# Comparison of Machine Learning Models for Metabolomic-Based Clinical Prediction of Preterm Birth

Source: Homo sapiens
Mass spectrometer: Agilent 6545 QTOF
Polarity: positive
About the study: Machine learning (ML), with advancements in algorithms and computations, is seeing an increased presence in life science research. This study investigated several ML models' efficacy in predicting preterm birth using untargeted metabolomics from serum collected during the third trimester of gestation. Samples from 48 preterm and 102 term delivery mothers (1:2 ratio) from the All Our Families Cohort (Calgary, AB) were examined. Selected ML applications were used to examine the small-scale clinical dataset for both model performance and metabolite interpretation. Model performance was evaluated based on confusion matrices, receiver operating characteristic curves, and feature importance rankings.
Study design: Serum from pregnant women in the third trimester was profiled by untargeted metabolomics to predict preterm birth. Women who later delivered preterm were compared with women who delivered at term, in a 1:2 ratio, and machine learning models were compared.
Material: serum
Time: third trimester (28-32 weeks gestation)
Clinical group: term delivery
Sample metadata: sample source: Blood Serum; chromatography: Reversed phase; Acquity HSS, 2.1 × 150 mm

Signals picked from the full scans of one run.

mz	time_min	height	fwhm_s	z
435.256	5.22	9.8e3	7	1
207.099	5.22	6.7e3	3	1
239.089	5.24	1.7e4	3	1
251.125	5.25	1.3e4	8	-
229.142	5.25	3.2e5	9	1
130.122	5.26	6.1e3	3	1
271.152	5.30	7.2e4	3	1
261.110	5.32	1.1e4	3	1
479.282	5.35	5.8e3	7	1
227.125	5.36	6.6e3	5	1
361.219	5.38	1.1e4	9	1
215.065	5.38	5.3e3	8	-
111.081	5.41	1.7e4	9	1
285.131	5.41	9.8e3	3	1
223.130	5.41	5.0e3	3	1
193.084	5.41	5.4e4	11	1
219.099	5.41	7.8e3	4	1
237.110	5.43	6.1e3	4	1
185.116	5.45	4.0e5	4	1
163.133	5.45	8.3e3	3	1
191.068	5.49	6.3e3	3	1
313.162	5.51	4.6e4	3	1
211.094	5.51	1.5e4	3	1
405.245	5.51	1.4e4	8	1
134.547	5.51	7.6e3	5	-
227.059	5.51	7.3e3	4	1
233.076	5.51	1.4e4	3	1
208.086	5.51	1.4e4	3	2
415.163	5.51	1.1e4	3	1
421.180	5.51	7.5e3	2	1
171.102	5.51	6.0e3	3	1
603.268	5.51	5.8e3	2	1
255.121	5.54	2.1e5	3	1
241.068	5.58	1.1e4	3	1
257.137	5.59	3.0e5	6	1
449.271	5.60	1.2e4	8	1
285.167	5.62	8.6e3	3	1
249.109	5.62	7.8e3	9	1
221.079	5.62	7.6e3	3	1
173.118	5.63	3.4e4	3	1
210.102	5.63	2.1e4	3	2
275.080	5.63	8.5e3	4	1
305.161	5.63	7.1e3	2	2
131.002	5.63	4.8e3	4	-
135.555	5.63	4.5e3	4	-
195.100	5.64	6.6e4	3	1
275.101	5.66	8.3e3	3	1
251.139	5.67	2.8e4	3	1
179.105	5.69	1.6e4	3	1
128.107	5.69	7.9e3	3	1
493.298	5.71	8.7e3	7	1
229.141	5.72	7.9e4	3	1
287.147	5.73	3.4e4	3	1
333.144	5.73	8.1e3	3	1
285.168	5.77	2.0e5	3	1
245.174	5.77	5.0e3	3	1
253.141	5.77	4.7e3	4	1
255.120	5.77	5.4e4	5	1
205.060	5.78	5.3e4	3	1
183.078	5.78	9.5e3	3	1
210.112	5.78	9.3e3	3	1
331.209	5.79	3.3e4	6	1
537.324	5.80	5.9e3	8	1
221.115	5.82	1.3e4	3	1
249.109	5.82	7.5e3	3	1
210.102	5.84	2.0e5	4	2
465.201	5.84	6.8e4	4	1
173.118	5.84	5.0e4	4	1
218.088	5.84	9.8e3	4	2
191.128	5.84	7.8e3	4	1
247.086	5.84	7.6e3	4	1
188.000	5.84	6.4e3	6	1
292.070	5.84	6.0e3	4	1
337.094	5.84	5.5e3	4	1
99.080	5.84	5.5e3	7	-
305.162	5.85	2.5e5	4	2
213.110	5.85	5.3e4	5	1
275.080	5.85	3.4e4	6	1
434.159	5.85	2.0e4	4	1
482.190	5.85	1.1e4	4	1
405.205	5.85	6.6e3	4	1
375.235	5.87	4.6e3	8	1
131.002	5.89	5.8e3	9	-
135.555	5.89	8.8e3	9	-
130.123	5.90	8.8e4	3	1
221.115	5.91	2.6e4	3	1
171.150	5.92	7.1e4	3	1
193.131	5.92	5.7e4	3	1
239.125	5.92	1.2e4	5	1
199.131	5.95	3.6e4	3	1
233.078	5.95	5.6e3	3	1
285.167	5.95	1.3e4	3	1
419.261	5.97	8.2e3	8	1
333.144	5.99	6.2e3	3	1
243.157	6.00	6.2e3	5	1
213.110	6.06	8.4e3	3	1
269.136	6.07	1.4e5	5	1
463.287	6.07	9.3e3	8	1
199.131	6.08	2.6e5	4	1
229.144	6.09	1.1e4	5	1
239.089	6.12	4.6e3	3	1
507.313	6.13	8.4e3	8	1
204.100	6.16	4.9e3	3	1
213.110	6.17	1.1e4	4	1
551.339	6.19	6.8e3	8	1
221.115	6.26	8.3e3	4	1
595.365	6.26	5.5e3	8	1
205.131	6.28	1.5e4	4	1
269.136	6.29	3.1e4	3	1
144.138	6.29	2.0e4	3	1
267.120	6.31	9.5e3	3	1
357.188	6.41	4.9e3	3	1
252.123	6.43	6.0e3	3	1
180.102	6.44	7.5e4	3	1
134.096	6.44	6.3e3	4	1
293.136	6.45	6.4e3	4	1
315.178	6.45	7.5e4	5	1
389.250	6.45	1.0e4	6	1
191.104	6.54	6.3e3	16	-
237.147	6.57	7.6e3	9	1
148.112	6.58	1.6e4	4	1
121.088	6.58	4.5e3	4	-
194.118	6.58	1.9e5	3	1
521.329	6.59	5.5e3	9	-
233.115	6.61	1.3e4	4	1
224.128	6.61	2.1e4	3	1
283.152	6.62	9.9e4	3	1
255.157	6.62	1.2e4	5	1
565.355	6.62	5.5e3	9	1
211.097	6.63	6.3e3	3	1
609.381	6.67	5.6e3	8	1
241.178	6.68	1.3e4	3	1
313.162	6.70	5.9e3	5	1
263.161	6.74	8.3e3	3	1
295.151	6.74	5.2e3	6	1
237.110	6.79	4.9e3	8	1
144.139	6.80	1.7e4	3	1
311.182	6.85	1.3e4	3	1
235.131	6.91	1.7e5	6	1
195.138	6.91	1.1e4	6	1
230.175	6.91	5.5e3	6	1
225.110	6.93	2.7e4	4	1
247.092	6.93	1.3e4	3	1
141.554	6.93	7.9e3	4	-
185.118	6.93	6.5e3	3	1
237.146	6.93	9.4e3	5	-
266.173	6.94	2.0e4	3	1
241.120	6.95	4.9e3	3	1
213.147	6.96	1.0e4	4	1
299.110	6.98	8.9e3	3	1
261.110	7.06	6.7e3	3	1
233.115	7.06	4.5e3	4	1
447.292	7.07	9.5e3	6	1
213.147	7.10	1.5e5	4	1
279.156	7.10	1.3e4	4	1
315.178	7.11	2.7e4	4	1
205.120	7.17	6.3e3	3	1
297.168	7.19	1.4e6	4	1
275.186	7.19	1.1e5	3	1
257.175	7.19	1.1e5	3	1
571.345	7.19	2.7e4	2	1
593.327	7.19	1.9e4	2	1
319.149	7.19	1.8e4	3	1
177.583	7.19	1.4e4	4	2
313.134	7.19	6.2e3	3	1
157.070	7.19	5.7e3	3	2
294.159	7.19	4.9e3	3	2
587.309	7.19	4.7e3	2	1
201.149	7.26	9.1e3	3	1
303.111	7.26	4.7e3	4	1
238.133	7.26	5.8e3	3	2
149.570	7.26	5.7e3	4	-
265.177	7.31	4.5e3	8	-
207.136	7.35	1.0e5	3	1
213.147	7.35	6.3e3	3	1
261.111	7.36	4.4e5	4	1
239.127	7.36	5.1e3	4	-
163.075	7.36	4.6e3	4	1
395.204	7.37	9.6e4	3	1
274.274	7.38	1.3e4	3	1
227.126	7.40	1.7e5	3	1
149.570	7.42	1.9e4	7	-
131.002	7.42	4.6e3	7	-
303.112	7.43	2.8e4	5	1
347.209	7.43	1.1e5	3	2
238.133	7.43	1.0e5	4	2
241.141	7.43	4.0e4	4	1
521.263	7.43	3.5e4	3	1
201.149	7.43	1.7e4	4	1
490.222	7.43	1.4e4	3	1
538.253	7.43	6.4e3	3	1
219.160	7.43	6.0e3	4	1
246.119	7.44	8.9e3	4	2
188.000	7.44	6.0e3	6	1
251.125	7.45	8.2e3	5	-
127.112	7.45	5.2e3	6	1
237.146	7.51	1.3e4	4	-
263.161	7.51	1.2e4	3	1
407.203	7.57	7.0e3	4	1
207.136	7.57	6.3e3	4	-
